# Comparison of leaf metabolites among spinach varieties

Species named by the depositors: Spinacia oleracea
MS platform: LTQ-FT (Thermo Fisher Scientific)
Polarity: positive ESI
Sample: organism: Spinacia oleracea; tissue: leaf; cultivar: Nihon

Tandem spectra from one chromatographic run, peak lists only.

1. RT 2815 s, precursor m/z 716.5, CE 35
BEGIN PEAKS
575.5 [100.0]
END PEAKS

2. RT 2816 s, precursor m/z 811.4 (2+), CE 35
BEGIN PEAKS
736.8 [100.0]
680.2 [54.9]
737.5 [31.7]
788.5 [20.1]
1165.5 [17.9]
666.2 [17.3]
681.1 [16.3]
722.8 [12.4]
1164.6 [8.4]
1066.5 [7.2]
1222.6 [7.0]
793.8 [6.9]
1166.5 [6.3]
1065.5 [5.8]
END PEAKS

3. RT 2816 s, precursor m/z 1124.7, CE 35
BEGIN PEAKS
1066.5 [100.0]
1106.6 [23.8]
995.4 [7.0]
1096.6 [3.8]
1038.7 [3.5]
864.5 [2.3]
949.7 [1.4]
1067.7 [1.4]
899.5 [1.3]
1062.7 [1.2]
END PEAKS

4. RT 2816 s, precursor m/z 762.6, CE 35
BEGIN PEAKS
505.4 [100.0]
504.4 [44.6]
575.6 [28.7]
645.2 [26.8]
651.7 [24.4]
744.0 [22.8]
478.8 [21.4]
622.5 [20.9]
719.5 [18.4]
479.4 [17.4]
498.4 [17.2]
264.7 [15.2]
549.2 [12.2]
578.7 [11.6]
END PEAKS

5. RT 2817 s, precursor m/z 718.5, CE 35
BEGIN PEAKS
577.4 [100.0]
576.7 [19.0]
575.4 [11.3]
END PEAKS

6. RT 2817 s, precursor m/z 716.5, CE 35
BEGIN PEAKS
575.4 [100.0]
END PEAKS

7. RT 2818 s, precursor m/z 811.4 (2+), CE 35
BEGIN PEAKS
736.8 [100.0]
680.2 [49.4]
737.5 [30.1]
788.5 [27.8]
1165.5 [21.6]
680.8 [17.5]
722.9 [16.2]
666.4 [16.1]
1164.5 [10.1]
794.0 [8.7]
1222.5 [8.6]
1066.5 [8.0]
1166.5 [6.4]
1065.5 [5.8]
END PEAKS

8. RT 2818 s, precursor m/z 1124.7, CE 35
BEGIN PEAKS
1066.6 [100.0]
1065.8 [40.1]
1106.7 [23.0]
1105.9 [10.4]
995.7 [7.6]
1038.7 [4.5]
1096.7 [4.3]
994.6 [3.4]
864.5 [2.2]
1067.5 [1.8]
1062.9 [1.4]
1037.7 [1.4]
863.4 [1.3]
1095.6 [1.2]
END PEAKS

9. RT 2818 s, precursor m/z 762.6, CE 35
BEGIN PEAKS
504.4 [100.0]
505.4 [75.0]
497.3 [69.6]
478.2 [64.3]
744.4 [51.3]
419.0 [49.7]
673.7 [49.7]
621.6 [47.9]
381.2 [45.3]
498.4 [45.2]
743.6 [41.7]
479.3 [41.6]
564.2 [25.5]
333.2 [22.1]
END PEAKS

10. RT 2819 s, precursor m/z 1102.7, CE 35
BEGIN PEAKS
666.2 [100.0]
665.2 [82.3]
1084.6 [44.0]
648.3 [33.3]
647.3 [23.5]
485.3 [19.8]
1044.7 [17.4]
486.3 [15.9]
892.3 [14.6]
1044.1 [10.9]
989.4 [10.9]
607.3 [10.4]
391.2 [10.1]
971.3 [9.4]
END PEAKS

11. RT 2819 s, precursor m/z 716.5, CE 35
BEGIN PEAKS
575.4 [100.0]
END PEAKS

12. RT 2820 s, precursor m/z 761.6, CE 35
BEGIN PEAKS
496.4 [100.0]
504.3 [68.4]
478.4 [47.7]
554.4 [21.5]
505.5 [21.2]
497.1 [19.8]
522.3 [18.7]
266.9 [15.7]
509.8 [12.9]
497.8 [8.8]
716.6 [8.4]
612.5 [8.2]
614.2 [7.8]
523.1 [7.5]
END PEAKS

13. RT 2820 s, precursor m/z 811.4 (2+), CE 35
BEGIN PEAKS
736.8 [100.0]
680.2 [55.8]
737.5 [34.9]
788.5 [29.2]
1165.5 [21.4]
666.2 [16.0]
680.9 [14.8]
722.9 [14.0]
1066.5 [10.5]
1164.6 [8.9]
1222.5 [8.8]
793.6 [8.5]
667.0 [5.9]
728.2 [5.4]
END PEAKS

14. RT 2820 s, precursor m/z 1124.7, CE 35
BEGIN PEAKS
1066.5 [100.0]
1106.6 [25.0]
995.6 [5.9]
1038.6 [3.6]
1096.7 [3.5]
1067.5 [2.4]
995.0 [2.1]
1062.6 [1.9]
864.4 [1.7]
899.6 [1.6]
END PEAKS

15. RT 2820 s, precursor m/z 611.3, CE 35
BEGIN PEAKS
450.2 [100.0]
399.3 [84.7]
449.2 [80.3]
398.3 [68.0]
579.3 [40.7]
397.2 [36.0]
448.2 [24.0]
195.2 [15.3]
438.2 [12.4]
367.2 [11.7]
366.2 [10.2]
369.2 [9.8]
437.2 [9.7]
236.2 [9.4]
END PEAKS

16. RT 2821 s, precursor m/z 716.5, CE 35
BEGIN PEAKS
575.4 [100.0]
END PEAKS

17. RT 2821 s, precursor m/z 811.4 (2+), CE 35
BEGIN PEAKS
736.7 [100.0]
680.2 [58.0]
737.4 [21.2]
788.2 [16.6]
1165.5 [15.1]
722.7 [14.8]
1164.5 [14.1]
666.1 [12.7]
1222.5 [7.7]
681.0 [6.6]
1066.5 [6.2]
793.2 [6.2]
794.0 [5.9]
1065.4 [5.5]
END PEAKS

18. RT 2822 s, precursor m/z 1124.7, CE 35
BEGIN PEAKS
1066.6 [100.0]
1106.5 [30.4]
1065.8 [15.7]
995.6 [7.2]
1096.6 [3.9]
1038.7 [3.5]
1067.7 [1.9]
1062.7 [1.6]
864.5 [1.6]
994.5 [1.5]
949.7 [1.3]
1038.1 [1.2]
899.5 [1.2]
863.7 [1.1]
END PEAKS

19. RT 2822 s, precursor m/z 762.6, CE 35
BEGIN PEAKS
505.4 [100.0]
496.4 [75.3]
671.3 [73.0]
578.4 [70.5]
497.2 [67.0]
479.4 [58.3]
384.2 [53.4]
481.1 [46.8]
609.5 [43.0]
601.6 [37.2]
681.7 [35.3]
738.6 [33.6]
726.7 [30.5]
718.8 [30.4]
END PEAKS

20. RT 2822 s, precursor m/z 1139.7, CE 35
BEGIN PEAKS
1081.5 [100.0]
1121.6 [37.5]
1010.6 [3.7]
1053.6 [3.3]
1111.8 [2.9]
1082.6 [1.9]
914.6 [1.8]
879.5 [1.2]
END PEAKS

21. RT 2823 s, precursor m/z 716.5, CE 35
BEGIN PEAKS
575.4 [100.0]
END PEAKS

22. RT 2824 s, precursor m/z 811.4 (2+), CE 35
BEGIN PEAKS
736.8 [100.0]
680.3 [58.7]
788.5 [24.8]
737.5 [23.8]
1165.5 [19.6]
722.8 [12.5]
666.1 [10.2]
1222.5 [8.6]
728.0 [7.4]
1164.5 [7.3]
666.9 [6.0]
793.2 [5.8]
1066.4 [5.7]
1065.4 [5.2]
END PEAKS

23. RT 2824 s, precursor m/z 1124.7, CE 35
BEGIN PEAKS
1066.7 [100.0]
1106.7 [25.1]
1065.9 [19.1]
995.6 [7.4]
1106.1 [4.9]
1096.6 [4.0]
1038.6 [3.9]
864.5 [2.5]
1062.6 [1.8]
1067.5 [1.8]
994.7 [1.7]
899.6 [1.5]
949.6 [1.2]
END PEAKS

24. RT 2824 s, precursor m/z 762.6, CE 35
BEGIN PEAKS
504.4 [100.0]
524.4 [78.3]
505.5 [69.6]
745.0 [66.7]
497.5 [50.8]
631.7 [48.8]
415.2 [48.0]
496.3 [47.7]
736.8 [42.8]
713.6 [37.5]
480.5 [32.1]
326.9 [28.7]
674.1 [28.5]
506.7 [27.8]
END PEAKS

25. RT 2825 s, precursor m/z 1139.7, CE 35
BEGIN PEAKS
1081.6 [100.0]
1121.6 [38.3]
1010.5 [3.8]
1053.5 [2.9]
1111.5 [2.4]
914.6 [1.7]
1082.7 [1.6]
END PEAKS

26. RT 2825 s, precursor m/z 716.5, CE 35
BEGIN PEAKS
575.4 [100.0]
END PEAKS

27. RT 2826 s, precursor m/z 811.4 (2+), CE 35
BEGIN PEAKS
736.9 [100.0]
680.3 [46.2]
1165.5 [16.1]
680.9 [15.1]
722.8 [15.0]
788.3 [14.0]
666.2 [13.1]
793.6 [8.4]
1164.5 [7.5]
1066.5 [6.8]
1222.6 [6.3]
728.0 [5.6]
789.0 [5.4]
1221.6 [4.4]
END PEAKS

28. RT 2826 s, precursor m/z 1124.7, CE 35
BEGIN PEAKS
1066.6 [100.0]
1106.6 [23.8]
1065.8 [11.9]
995.5 [7.7]
1096.6 [4.5]
1038.6 [4.0]
1067.5 [2.5]
864.5 [1.8]
1062.8 [1.3]
899.5 [1.2]
END PEAKS

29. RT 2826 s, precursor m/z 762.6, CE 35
BEGIN PEAKS
479.3 [100.0]
523.3 [87.5]
505.2 [71.4]
506.5 [64.2]
496.5 [60.8]
478.4 [46.8]
504.4 [45.6]
747.5 [41.6]
497.3 [38.3]
702.9 [36.4]
440.2 [29.9]
575.8 [29.7]
718.4 [27.9]
716.2 [25.4]
END PEAKS

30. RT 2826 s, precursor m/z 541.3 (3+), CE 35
BEGIN PEAKS
736.5 [100.0]
491.3 [12.0]
509.6 [7.8]
497.9 [4.7]
679.8 [4.2]
525.8 [3.3]
582.8 [2.6]
626.2 [1.7]
680.5 [1.7]
474.7 [1.5]
482.1 [1.4]
737.4 [1.4]
456.2 [1.4]
END PEAKS
